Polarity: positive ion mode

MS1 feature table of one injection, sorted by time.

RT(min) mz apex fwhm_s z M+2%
17.72 1006.761 4.7e1 9 - -
17.72 611.630 4.2e1 8 - -
17.72 1382.726 3.6e1 7 - -
17.72 715.686 2.9e1 4 - -
17.72 1346.682 2.7e1 5 - -
17.72 462.852 2.4e1 10 - -
17.72 902.717 2.3e1 5 - -
17.72 294.947 2.2e1 4 - -
17.72 975.818 2.0e1 5 - -
17.72 469.926 7.8e1 12 - -
17.72 809.855 6.1e1 4 - -
17.72 550.526 5.6e1 6 - -
17.72 698.646 5.1e1 12 - -
17.72 560.519 4.3e1 11 - -
17.72 959.561 3.0e1 6 - -
17.72 1518.711 2.7e1 7 - -
17.72 338.344 2.6e1 6 - -
17.72 787.682 2.2e1 2 - -
17.73 674.639 7.6e1 6 - -
17.73 688.657 7.0e1 7 - -
17.73 649.627 6.9e1 5 - -
17.73 945.835 5.5e1 4 - -
17.73 560.504 4.5e1 7 - -
17.73 822.527 4.4e1 6 - -
17.73 526.534 4.1e1 7 - -
17.73 760.712 3.7e1 5 - -
17.73 739.690 3.4e1 7 - -
17.73 622.443 2.9e1 5 - -
17.73 1113.757 2.8e1 8 - -
17.73 545.480 2.7e1 5 - -
17.74 658.622 7.2e1 4 - -
17.74 621.600 6.6e1 9 - -
17.74 870.783 6.1e1 12 - -
17.74 669.623 5.6e1 5 - -
17.74 617.576 5.5e1 14 - -
17.74 600.542 4.9e1 7 - -
17.74 699.638 4.1e1 6 - -
17.74 752.716 3.6e1 4 - -
17.74 570.587 3.5e1 5 - -
17.74 713.663 2.8e1 5 - -
17.74 557.473 2.5e1 4 - -
17.75 662.646 8.8e1 10 - -
17.75 680.670 8.3e1 9 - -
17.75 578.566 8.2e1 3 - -
17.75 692.681 8.1e1 4 - -
17.75 576.543 7.5e1 13 - -
17.75 552.547 7.2e1 11 - -
17.75 690.668 7.0e1 4 - -
17.75 605.565 6.3e1 3 - -
17.75 689.653 5.4e1 5 - -
17.75 671.622 5.4e1 8 - -
17.75 537.909 5.2e1 8 - -
17.75 673.636 5.2e1 7 - -
17.75 628.576 4.5e1 9 - -
17.75 567.554 4.4e1 5 - -
17.75 747.675 3.6e1 6 - -
17.75 572.517 3.0e1 7 - -
17.75 492.446 2.6e1 3 - -
17.75 727.676 2.3e1 6 - -
17.75 519.457 2.3e1 3 - -
17.75 215.125 2.2e1 6 - -
17.75 703.874 2.2e1 3 - -
17.76 646.616 8.2e1 16 - -
17.76 601.534 5.3e1 7 - -
17.76 684.623 4.7e1 5 - -
17.76 273.167 4.1e1 6 - -
17.76 526.522 3.9e1 5 - -
17.76 532.476 3.4e1 6 - -
17.76 977.788 3.0e1 6 - -
17.76 1249.733 2.6e1 8 - -
17.76 544.487 2.4e1 6 - -
17.77 582.589 8.1e1 17 - -
17.77 647.619 7.8e1 3 - -
17.77 659.611 6.1e1 5 - -
17.77 602.559 5.6e1 5 - -
17.77 593.584 5.4e1 4 - -
17.77 540.549 4.9e1 8 - -
17.77 614.552 4.7e1 9 - -
17.77 522.495 4.4e1 12 - -
17.77 539.533 4.3e1 5 - -
17.77 546.505 3.8e1 7 - -
17.77 573.513 3.4e1 7 - -
17.77 762.740 3.4e1 2 - -
17.77 903.741 3.2e1 3 - -
17.77 531.458 2.6e1 6 - -
17.77 650.651 8.7e1 6 - -
17.77 664.666 8.2e1 4 - -
17.77 590.559 7.7e1 12 - -
17.77 638.651 7.1e1 4 - -
17.77 593.572 6.5e1 7 - -
17.77 672.629 6.3e1 3 - -
17.77 656.612 5.9e1 5 - -
17.77 616.579 5.8e1 5 - -
17.77 595.596 5.6e1 3 - -
17.77 588.536 5.2e1 9 - -
17.77 643.589 4.9e1 10 - -
17.77 687.644 4.7e1 4 - -
17.77 565.554 4.4e1 5 - -
17.77 683.615 4.2e1 5 - -
17.77 679.686 4.1e1 5 - -
17.77 1022.648 3.7e1 3 - -
17.77 586.529 3.6e1 4 - -
17.77 520.478 3.2e1 3 - -
17.77 508.480 2.9e1 7 - -
17.78 663.648 7.4e1 7 - -
17.78 669.604 6.6e1 4 - -
17.78 623.621 5.9e1 3 - -
17.78 716.687 5.4e1 4 - -
17.78 538.523 5.3e1 5 - -
17.78 613.541 4.8e1 7 - -
17.78 561.510 4.5e1 3 - -
17.78 587.519 4.4e1 8 - -
17.78 569.585 3.1e1 5 - -
17.79 696.651 4.8e1 5 - -
17.79 721.595 4.4e1 6 - -
17.79 413.271 4.2e1 5 - -
17.80 678.679 7.7e1 8 - -
17.80 554.564 6.4e1 4 - -
17.80 689.666 3.8e1 3 - -
17.81 651.659 4.9e1 8 - -
17.83 117.960 5.2e1 3 - -
17.83 183.968 4.9e1 5 - -
17.83 408.784 3.4e1 2 - -
17.83 109.967 2.9e1 4 - -
17.83 360.813 2.2e1 4 - -
17.83 358.811 4.7e1 8 - -
17.83 195.997 2.0e1 3 - -
17.84 270.888 7.9e1 7 - -
17.84 140.958 4.2e1 8 - -
17.84 520.721 3.1e1 3 - -
17.84 199.987 2.3e1 2 - -
17.84 108.961 2.2e1 6 - -
17.85 274.862 7.3e1 7 - -
17.85 169.978 5.3e1 2 - -
17.87 165.985 6.0e1 5 - -
17.87 426.758 2.5e1 5 - -
17.87 153.985 2.5e1 6 - -
17.87 359.820 2.3e1 5 - -
17.88 253.910 6.5e1 4 - -
17.88 425.762 5.1e1 5 - -
17.88 339.823 2.3e1 4 - -
17.88 353.836 8.3e1 3 - -
17.88 239.888 8.0e1 4 - -
17.88 396.739 7.1e1 4 1 29
17.88 354.836 6.6e1 4 - -
17.88 413.737 4.7e1 4 - -
17.88 429.742 4.5e1 4 - -
17.88 314.814 4.4e1 4 - -
17.89 172.958 4.3e1 6 - -
17.89 131.930 4.3e1 4 - -
17.89 174.959 2.8e1 3 - -
17.90 152.999 2.2e1 4 - -
17.91 239.892 6.5e1 2 - -
17.91 199.981 3.2e1 4 - -
17.91 370.836 2.9e1 4 - -
17.92 169.979 6.9e1 9 - -
17.92 434.721 3.0e1 3 - -
17.92 494.810 2.0e1 3 - -
17.93 246.864 2.9e1 5 - -
17.93 155.982 2.9e1 3 - -
17.93 126.960 2.7e1 4 - -
17.93 163.990 2.3e1 7 - -
17.94 114.968 5.0e1 8 - -
17.94 142.961 3.7e1 5 - -
17.94 156.967 3.6e1 4 - -
17.94 275.889 5.0e1 6 - -
17.94 115.967 4.6e1 22 - -
17.94 110.520 3.5e1 12 - -
17.94 236.951 2.8e1 4 - -
17.95 112.960 6.0e1 18 - -
17.95 139.965 3.1e1 3 - -
17.95 304.895 2.6e1 8 - -
17.96 293.851 3.1e1 6 - -
17.97 171.994 5.6e1 16 - -
17.97 414.742 3.6e1 5 - -
17.97 133.973 2.4e1 10 - -
17.98 147.970 5.4e1 11 - -
17.99 350.871 2.3e1 4 - -
17.99 334.870 5.5e1 4 - -
17.99 210.925 5.1e1 7 - -
17.99 144.984 3.2e1 8 - -
17.99 133.970 2.8e1 12 - -
18.00 305.868 5.0e1 5 - -
18.01 386.832 3.9e1 6 - -
18.01 156.970 3.3e1 7 - -
18.02 338.844 4.9e1 11 - -
18.02 249.388 2.5e1 5 - -
18.03 185.962 3.9e1 12 - -
18.03 275.886 2.9e1 3 - -
18.03 125.472 2.0e1 8 - -
18.05 263.865 2.1e1 5 - -
18.05 309.844 2.0e1 5 - -
18.05 131.972 2.3e1 16 - -
18.06 293.845 4.3e1 5 - -
18.07 125.470 2.6e1 9 - -
18.07 276.889 2.3e1 8 - -
18.08 334.872 5.1e1 10 - -
18.08 165.448 4.5e1 12 1 -
18.09 159.967 5.5e1 11 - -
18.09 156.967 3.4e1 8 - -
